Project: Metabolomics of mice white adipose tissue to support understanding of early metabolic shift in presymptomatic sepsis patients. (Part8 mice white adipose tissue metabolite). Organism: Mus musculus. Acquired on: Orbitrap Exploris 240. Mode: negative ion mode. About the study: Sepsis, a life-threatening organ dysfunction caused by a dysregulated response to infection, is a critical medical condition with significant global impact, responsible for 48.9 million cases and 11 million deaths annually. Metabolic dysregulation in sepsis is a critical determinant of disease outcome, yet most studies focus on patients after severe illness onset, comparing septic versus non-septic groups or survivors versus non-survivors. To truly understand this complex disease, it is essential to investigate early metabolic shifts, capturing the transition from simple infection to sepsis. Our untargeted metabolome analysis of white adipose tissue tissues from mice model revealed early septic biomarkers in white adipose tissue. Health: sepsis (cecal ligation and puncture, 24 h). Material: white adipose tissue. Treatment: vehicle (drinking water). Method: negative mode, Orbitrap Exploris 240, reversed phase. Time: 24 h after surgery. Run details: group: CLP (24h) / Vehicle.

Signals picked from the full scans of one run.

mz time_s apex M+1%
244.913 73 7.9e4 -
143.865 73 6.8e4 -
191.855 73 4.8e4 -
152.996 73 2.0e5 -
128.035 73 1.8e5 -
367.105 73 1.6e5 -
232.931 73 1.5e5 -
403.149 73 1.4e5 -
188.942 73 1.3e5 -
270.911 73 1.2e5 -
124.991 73 9.0e4 -
185.947 73 8.2e4 -
113.024 73 7.7e4 -
143.952 73 7.0e4 -
354.073 73 6.9e4 -
237.939 73 6.6e4 -
263.853 73 6.1e4 -
102.056 73 6.0e4 -
175.942 73 5.7e4 -
306.888 73 5.4e4 -
294.069 73 4.1e4 -
119.035 74 1.2e5 -
229.882 74 9.9e4 -
101.024 74 9.4e4 -
161.046 74 8.8e4 -
329.917 74 8.7e4 -
245.971 74 8.4e4 -
337.902 74 7.7e4 -
71.014 74 6.3e4 -
143.035 74 5.8e4 -
256.822 74 4.9e4 -
183.879 74 3.8e4 -
165.837 74 3.6e4 -
230.883 74 3.2e4 -
297.775 75 1.7e5 -
275.824 75 9.8e4 -
269.941 75 8.1e4 -
265.850 75 7.8e4 -
184.879 75 6.9e4 -
220.855 75 6.9e4 -
253.827 75 4.8e4 -
225.846 75 1.0e5 -
222.852 75 8.1e4 -
275.926 75 7.8e4 -
313.950 75 7.3e4 -
249.808 76 1.7e5 -
164.847 76 3.6e4 -
308.099 77 1.6e5 -
159.869 77 8.8e4 -
162.850 77 3.4e4 -
174.088 78 8.1e4 -
206.840 78 6.4e4 -
239.115 78 4.6e4 -
333.932 78 4.2e4 -
129.867 79 2.1e5 -
219.863 79 2.0e5 -
189.870 79 1.4e5 -
189.858 79 1.3e5 -
123.878 79 1.3e5 -
143.884 79 1.0e5 -
213.873 79 1.0e5 -
273.827 79 8.7e4 -
228.846 79 8.2e4 -
145.881 79 6.1e4 -
230.843 79 5.9e4 -
195.823 79 4.3e4 -
277.904 79 1.2e5 -
213.889 79 6.5e4 -
239.931 79 6.2e4 -
267.848 79 5.7e4 -
149.045 79 4.5e4 -
240.855 79 4.3e4 -
173.876 79 3.4e4 -
148.880 79 3.4e4 -
220.845 79 3.4e4 -
191.867 79 3.2e4 -
237.934 80 2.0e5 -
183.848 80 1.9e5 -
346.944 80 1.5e5 -
185.845 80 1.2e5 -
238.858 80 7.7e4 -
256.822 80 5.7e4 -
223.840 80 4.7e4 -
171.879 80 4.6e4 -
308.971 80 4.2e4 -
283.856 80 3.8e4 -
232.764 80 3.4e4 -
162.893 80 3.2e4 -
110.985 81 2.0e5 -
307.892 81 1.4e5 -
283.939 81 1.3e5 -
284.947 81 1.3e5 -
347.995 81 1.1e5 -
271.915 81 1.0e5 -
220.083 81 7.5e4 -
265.851 81 7.4e4 -
354.976 81 7.2e4 -
406.112 81 7.2e4 -
266.088 81 6.7e4 -
254.986 81 4.8e4 -
200.881 81 4.2e4 -
253.827 81 4.0e4 -
172.830 81 1.6e5 9
168.836 81 1.6e5 -
274.919 81 1.4e5 -
155.884 81 1.3e5 -
238.911 81 1.2e5 -
251.882 81 1.1e5 -
253.879 81 1.0e5 -
157.881 81 5.8e4 -
276.915 81 5.5e4 -
167.837 81 3.4e4 -
306.083 81 3.3e4 -
157.037 82 1.7e5 -
283.078 82 8.8e4 -
227.931 82 7.3e4 -
102.934 82 7.1e4 -
481.818 82 4.4e4 -
272.054 82 4.0e4 -
185.962 82 3.6e4 -
339.838 83 1.8e5 17
190.077 83 1.5e5 -
207.009 83 1.2e5 -
235.963 83 1.2e5 -
227.004 83 7.0e4 -
335.887 83 6.6e4 -
138.860 83 6.1e4 -
166.029 83 5.7e4 -
173.963 83 5.3e4 -
118.993 83 5.2e4 -
311.843 83 3.4e4 -
179.014 83 3.4e4 -
161.004 83 1.5e5 -
138.907 83 8.0e4 -
92.920 83 5.8e4 -
315.085 83 5.0e4 -
226.996 83 4.7e4 -
264.925 83 3.9e4 -
130.875 83 3.5e4 -
261.926 83 3.3e4 -
246.955 84 6.1e4 -
174.865 84 4.1e4 -
306.028 84 3.5e4 -
238.858 85 8.9e4 -
254.976 85 7.2e4 -
237.924 85 6.2e4 -
229.892 85 6.0e4 -
263.872 85 5.7e4 -
240.855 85 5.3e4 -
221.860 85 4.5e4 -
273.901 85 3.3e4 -
293.922 85 3.3e4 -
253.843 86 1.8e5 -
255.840 86 1.7e5 -
201.802 86 1.0e5 -
143.884 86 8.7e4 -
179.842 86 8.3e4 -
265.851 86 7.6e4 -
343.995 86 7.2e4 -
177.845 86 7.1e4 -
213.889 86 5.9e4 -
211.831 86 5.0e4 -
257.837 86 5.0e4 -
265.869 86 5.0e4 -
75.009 86 4.6e4 -
232.764 86 4.3e4 -
181.838 86 3.7e4 -
215.886 86 3.6e4 -
234.761 86 3.6e4 -
275.824 86 3.4e4 -
165.844 87 1.3e5 -
203.844 87 6.2e4 -
287.052 87 6.0e4 -
267.848 87 5.7e4 -
111.020 87 4.1e4 -
341.109 87 9.8e4 -
259.816 87 8.3e4 -
465.974 87 7.4e4 -
387.114 87 7.1e4 -
467.971 87 6.5e4 -
223.840 87 5.5e4 -
377.086 87 4.7e4 -
501.951 87 3.7e4 -
380.924 88 1.9e5 -
382.921 88 1.8e5 -
308.971 88 1.6e5 -
160.061 88 1.3e5 -
319.000 88 1.1e5 -
220.083 88 1.0e5 -
258.056 88 9.0e4 -
259.986 88 6.9e4 -
283.078 88 6.3e4 -
310.968 88 5.5e4 -
119.035 88 5.5e4 -
384.918 88 5.2e4 -
171.879 88 4.1e4 -
126.874 88 3.7e4 -
354.976 89 1.9e5 12
123.878 89 9.0e4 -
365.005 89 7.2e4 -
